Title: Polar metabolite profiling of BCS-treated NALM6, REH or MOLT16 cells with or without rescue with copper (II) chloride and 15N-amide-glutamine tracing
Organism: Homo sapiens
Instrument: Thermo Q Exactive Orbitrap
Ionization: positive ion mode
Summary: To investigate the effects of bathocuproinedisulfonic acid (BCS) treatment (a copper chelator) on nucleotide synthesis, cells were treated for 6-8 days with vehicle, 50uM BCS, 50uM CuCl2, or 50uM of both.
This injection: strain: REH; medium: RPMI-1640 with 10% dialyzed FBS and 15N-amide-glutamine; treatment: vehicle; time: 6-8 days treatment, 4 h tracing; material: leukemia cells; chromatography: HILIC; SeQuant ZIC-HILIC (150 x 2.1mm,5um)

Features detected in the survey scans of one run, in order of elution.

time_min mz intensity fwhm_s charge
19.27 140.972 4.9e5 34 -
19.27 168.952 3.2e5 30 -
19.27 89.107 2.0e5 51 -
19.27 128.973 1.8e5 16 -
19.27 125.071 1.6e5 51 -
19.27 433.330 1.2e5 45 -
19.27 438.832 9.8e4 12 -
19.29 179.064 2.4e5 52 -
19.29 167.082 1.2e5 45 -
19.29 90.091 8.9e4 46 -
19.32 135.081 6.6e5 346 -
19.32 484.843 1.5e5 13 -
19.34 286.927 2.1e5 50 -
19.34 226.905 2.1e5 15 -
19.34 143.154 9.6e4 12 -
19.34 352.899 7.7e4 13 -
19.37 128.993 7.9e5 10 -
19.37 133.080 1.7e5 40 -
19.37 331.208 1.3e5 19 -
19.37 237.163 1.1e5 45 -
19.37 217.105 1.1e5 21 -
19.39 172.133 1.9e5 52 -
19.39 415.008 1.8e5 39 -
19.39 206.943 1.5e5 16 -
19.39 308.885 9.7e4 9 -
19.39 907.273 8.5e4 6 -
19.39 242.175 8.5e4 37 -
19.39 84.056 7.4e4 37 -
19.39 84.044 6.8e4 33 -
19.41 119.086 4.9e5 262 -
19.41 180.964 4.1e5 31 -
19.41 163.112 1.9e5 52 -
19.41 213.160 1.4e5 46 -
19.41 215.223 1.1e5 45 -
19.41 135.102 9.4e4 34 -
19.41 173.201 8.8e4 37 -
19.41 170.118 8.7e4 39 -
19.44 711.752 8.8e4 7 -
19.44 290.240 8.5e4 40 -
19.44 175.119 7.1e4 16 -
19.46 128.913 2.9e5 7 -
19.46 484.895 2.3e5 22 -
19.49 269.099 9.7e4 35 -
19.49 198.149 7.7e4 39 -
19.49 210.197 7.5e4 33 -
19.49 205.086 7.1e4 33 -
19.49 295.210 6.8e4 15 -
19.49 75.055 6.7e4 36 -
19.51 872.766 7.8e4 7 -
19.51 144.139 7.7e4 36 -
19.54 327.007 1.1e5 40 -
19.54 819.785 8.6e4 6 -
19.54 251.185 7.7e4 35 -
19.54 631.812 6.7e4 7 -
19.56 131.086 4.6e5 632 -
19.56 830.778 8.9e4 6 -
19.56 861.774 8.1e4 7 -
19.56 175.090 7.7e4 35 -
19.56 112.039 7.7e4 37 -
19.56 309.226 7.1e4 35 -
19.56 693.811 7.0e4 6 -
19.59 608.777 1.6e5 9 -
19.59 922.748 1.1e5 6 -
19.59 736.748 8.5e4 11 -
19.59 798.746 7.4e4 9 -
19.59 673.800 7.0e4 7 -
19.61 462.820 6.0e5 11 -
19.61 502.813 3.3e5 11 -
19.61 568.782 3.3e5 11 -
19.61 670.802 1.7e5 11 -
19.61 524.821 1.7e5 11 -
19.61 608.802 1.6e5 11 -
19.61 692.780 1.5e5 11 -
19.61 630.782 1.5e5 11 -
19.61 546.804 1.4e5 9 -
19.61 674.743 1.4e5 9 -
19.61 586.820 1.4e5 9 -
19.61 714.764 1.3e5 9 -
19.61 732.801 1.2e5 9 -
19.61 900.764 1.2e5 8 -
19.61 838.759 1.1e5 8 -
19.61 754.778 1.1e5 9 -
19.61 816.783 9.6e4 11 -
19.61 652.766 9.5e4 8 -
19.61 144.921 9.2e4 17 -
19.61 330.875 8.1e4 15 -
19.61 820.728 7.0e4 12 -
19.64 396.847 8.7e5 12 -
19.64 334.873 4.0e5 12 -
19.64 418.855 2.8e5 12 -
19.64 440.837 2.2e5 12 -
19.64 480.856 1.8e5 11 -
19.64 502.839 1.8e5 11 -
19.64 542.858 1.7e5 11 -
19.64 648.819 1.6e5 11 -
19.64 162.076 1.4e5 37 -
19.64 564.837 1.3e5 11 -
19.64 396.872 1.2e5 14 -
19.64 144.982 1.1e5 37 -
19.64 770.752 1.0e5 8 -
19.64 690.718 9.3e4 6 -
19.64 227.183 8.8e4 35 -
19.64 730.738 8.0e4 8 -
19.64 668.739 7.7e4 9 -
19.64 916.739 7.3e4 6 -
19.66 312.891 2.1e5 12 -
19.66 224.912 2.0e5 14 -
19.66 420.331 1.9e5 48 1
19.66 518.787 1.8e5 9 -
19.66 164.067 1.7e5 36 -
19.66 584.757 1.6e5 12 -
19.66 184.181 1.6e5 43 -
19.66 686.772 1.6e5 9 -
19.66 268.901 1.5e5 15 -
19.66 228.909 1.4e5 14 -
19.66 540.795 1.4e5 8 -
19.66 195.123 1.3e5 46 -
19.66 144.934 1.2e5 18 -
19.66 664.793 1.1e5 9 -
19.66 276.195 1.1e5 35 -
19.66 624.773 1.1e5 8 -
19.66 562.775 1.0e5 9 -
19.66 708.755 1.0e5 8 -
19.66 646.757 9.6e4 6 -
19.66 748.769 7.9e4 11 -
19.66 832.757 7.1e4 8 -
19.66 624.747 6.9e4 12 -
19.66 854.734 6.7e4 6 -
19.69 372.828 7.9e5 11 -
19.69 412.821 5.4e5 9 -
19.69 478.793 3.9e5 11 -
19.69 171.113 2.4e5 53 -
19.69 600.732 1.5e5 8 -
19.69 456.812 1.5e5 11 -
19.69 496.831 1.3e5 11 -
19.69 534.762 1.2e5 9 -
19.69 374.826 1.2e5 11 -
19.69 558.829 1.2e5 12 -
19.69 702.747 1.2e5 9 -
19.69 186.918 1.2e5 18 -
19.69 518.812 1.2e5 11 -
19.69 239.139 1.1e5 39 -
19.69 602.794 1.1e5 12 -
19.69 580.812 1.0e5 9 -
19.69 640.747 9.7e4 9 -
19.69 662.731 9.0e4 9 -
19.69 680.763 8.5e4 9 -
19.69 414.819 8.2e4 8 -
19.69 724.730 7.7e4 8 -
19.69 746.714 7.7e4 9 -
19.69 480.792 7.4e4 8 -
19.69 213.099 6.5e4 32 -
19.71 428.795 4.1e5 12 -
19.71 494.768 3.2e5 11 -
19.71 350.847 2.5e5 15 -
19.71 472.786 1.6e5 11 -
19.71 434.829 1.6e5 12 -
19.71 161.050 1.1e5 36 -
19.71 144.923 1.0e5 14 -
19.71 618.765 9.6e4 8 -
19.71 196.938 8.4e4 20 -
19.71 556.766 7.8e4 9 -
19.71 578.750 7.6e4 8 -
19.71 496.766 6.4e4 8 -
19.74 510.742 2.8e5 12 -
19.74 328.865 1.7e5 14 -
19.74 450.804 1.4e5 14 -
19.74 512.805 1.2e5 12 -
19.74 534.787 1.2e5 11 -
19.74 718.722 1.1e5 11 -
19.74 696.738 1.0e5 11 -
19.74 634.740 9.7e4 9 -
19.74 632.677 9.5e4 15 -
19.74 550.736 9.5e4 11 -
19.74 596.786 9.2e4 12 -
19.74 412.847 8.9e4 15 -
19.74 430.793 8.5e4 11 -
19.74 446.768 8.2e4 17 -
19.74 678.703 7.8e4 20 -
19.74 656.722 7.7e4 8 -
19.74 594.724 7.1e4 11 -
19.74 778.657 6.7e4 6 -
19.76 388.803 6.1e5 14 -
19.76 444.770 2.8e5 18 -
19.76 366.820 2.7e5 17 -
19.76 612.757 1.5e5 12 -
19.76 160.893 1.3e5 12 -
19.76 390.800 1.2e5 14 -
19.76 574.804 1.2e5 15 -
19.76 616.703 1.1e5 11 -
19.76 734.697 1.1e5 11 -
19.76 550.761 9.4e4 17 -
19.76 512.740 6.8e4 12 -
19.79 80.954 2.4e5 21 -
19.79 202.892 2.2e5 20 -
19.79 123.040 1.8e5 45 -
19.79 344.838 1.7e5 18 -
19.79 590.778 1.5e5 17 -
19.79 244.883 1.4e5 18 -
19.79 488.760 1.4e5 15 -
